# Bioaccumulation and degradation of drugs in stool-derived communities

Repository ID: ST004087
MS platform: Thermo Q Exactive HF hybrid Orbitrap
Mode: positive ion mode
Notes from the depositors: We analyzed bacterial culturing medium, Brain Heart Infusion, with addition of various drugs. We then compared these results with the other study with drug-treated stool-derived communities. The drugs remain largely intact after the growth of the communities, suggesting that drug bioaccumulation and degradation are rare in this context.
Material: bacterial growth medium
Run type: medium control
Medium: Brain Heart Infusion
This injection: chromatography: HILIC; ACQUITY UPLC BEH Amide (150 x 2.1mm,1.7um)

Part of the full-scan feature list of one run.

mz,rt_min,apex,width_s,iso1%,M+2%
116.0707,2.00,2.7e5,9,-,-
170.0924,2.00,2.5e5,2,-,-
152.0568,2.00,2.4e5,2,-,-
187.1440,2.00,2.2e5,2,-,-
165.1023,2.00,2.2e5,4,-,-
177.0546,2.00,2.1e5,4,-,-
221.0921,2.00,1.9e5,6,-,-
193.0972,2.00,1.8e5,4,-,-
142.9621,2.00,1.8e5,4,-,-
180.1019,2.01,8.4e5,2,-,-
311.1811,2.01,6.8e5,3,-,-
190.1074,2.01,6.5e5,4,-,-
376.2696,2.01,5.0e5,2,-,-
213.1092,2.01,4.5e5,2,-,-
274.2013,2.01,4.5e5,2,-,-
358.2226,2.01,4.0e5,2,-,-
101.0479,2.01,3.8e5,2,-,-
142.0863,2.01,3.0e5,4,-,-
364.1616,2.01,2.8e5,2,-,-
207.1240,2.01,2.8e5,16,-,-
218.0482,2.01,2.2e5,2,-,-
97.0764,2.01,1.8e5,9,-,-
181.0971,2.01,1.8e5,5,-,-
185.0921,2.01,8.6e5,2,-,-
191.0815,2.01,6.7e5,3,-,-
234.1342,2.01,5.5e5,3,-,-
136.0216,2.01,5.1e5,34,-,-
135.1017,2.01,3.5e5,30,-,-
147.0764,2.01,2.7e5,2,-,-
228.0979,2.01,2.6e5,7,-,-
187.0867,2.01,2.3e5,3,-,-
316.1939,2.01,2.0e5,2,-,-
374.2538,2.01,1.9e5,4,-,-
99.0556,2.01,1.8e5,4,-,-
297.0904,2.01,1.7e5,2,-,-
404.1916,2.01,1.7e5,4,-,-
274.1648,2.02,1.9e6,3,17,-
183.0513,2.02,1.2e6,2,-,-
200.1029,2.02,1.0e6,3,-,-
257.1859,2.02,8.8e5,3,-,-
203.0815,2.02,7.5e5,3,-,-
213.1233,2.02,5.7e5,2,-,-
282.9761,2.02,3.3e5,2,-,-
500.2492,2.02,2.8e5,2,-,-
98.9845,2.02,2.7e5,22,-,-
353.1710,2.02,2.2e5,2,-,-
177.0659,2.02,2.1e5,4,-,-
210.0584,2.02,2.0e5,23,-,-
419.3155,2.02,2.0e5,21,-,-
209.1285,2.02,2.0e5,5,-,-
238.1187,2.02,1.9e5,5,-,-
268.1544,2.02,1.7e5,4,-,-
175.0787,2.03,1.7e6,2,9,-
484.2906,2.03,1.4e6,2,31,-
324.0026,2.03,8.8e5,2,-,-
314.1598,2.03,7.2e5,2,-,-
419.0144,2.03,6.0e5,2,-,-
64.0288,2.03,5.9e5,2,-,-
210.1126,2.03,5.8e5,4,-,-
417.0338,2.03,5.3e5,2,-,-
204.0656,2.03,4.2e5,2,-,-
64.0299,2.03,3.7e5,2,-,-
466.3165,2.03,3.5e5,3,-,-
198.1489,2.03,2.6e5,5,-,-
115.0755,2.03,2.6e5,4,-,-
319.0237,2.03,2.1e5,2,-,-
492.1865,2.03,1.8e5,2,-,-
257.1151,2.03,1.7e5,2,-,-
196.0968,2.03,2.0e6,3,10,-
271.0925,2.03,1.4e6,2,-,-
241.1045,2.03,9.2e5,2,-,-
225.1095,2.03,8.4e5,2,-,-
147.0586,2.03,7.2e5,2,-,-
295.0859,2.03,7.1e5,3,-,-
160.0757,2.03,7.1e5,2,-,-
134.1176,2.03,7.1e5,3,-,-
146.1175,2.03,4.4e5,2,-,-
380.1913,2.03,4.1e5,2,-,-
219.1743,2.03,3.5e5,2,-,-
196.1332,2.03,3.0e5,6,-,-
177.1023,2.03,2.8e5,2,-,-
279.2179,2.03,2.6e5,2,-,-
237.1234,2.03,2.0e5,4,-,-
286.1396,2.03,1.7e5,7,-,-
155.0815,2.04,1.6e6,2,-,-
344.2068,2.04,1.5e6,4,15,-
226.1298,2.04,1.3e6,2,-,-
166.0975,2.04,1.2e6,11,-,-
127.0867,2.04,6.4e5,2,-,-
223.0936,2.04,6.2e5,2,-,-
312.1806,2.04,6.0e5,3,-,-
189.1596,2.04,4.8e5,4,-,-
269.1496,2.04,4.5e5,2,-,-
462.1971,2.04,4.4e5,2,-,-
188.1281,2.04,3.6e5,9,-,-
458.2022,2.04,3.4e5,3,-,-
308.1492,2.04,3.2e5,2,-,-
266.1025,2.04,2.9e5,3,-,-
131.1180,2.04,2.9e5,3,-,-
251.1279,2.04,2.9e5,2,-,-
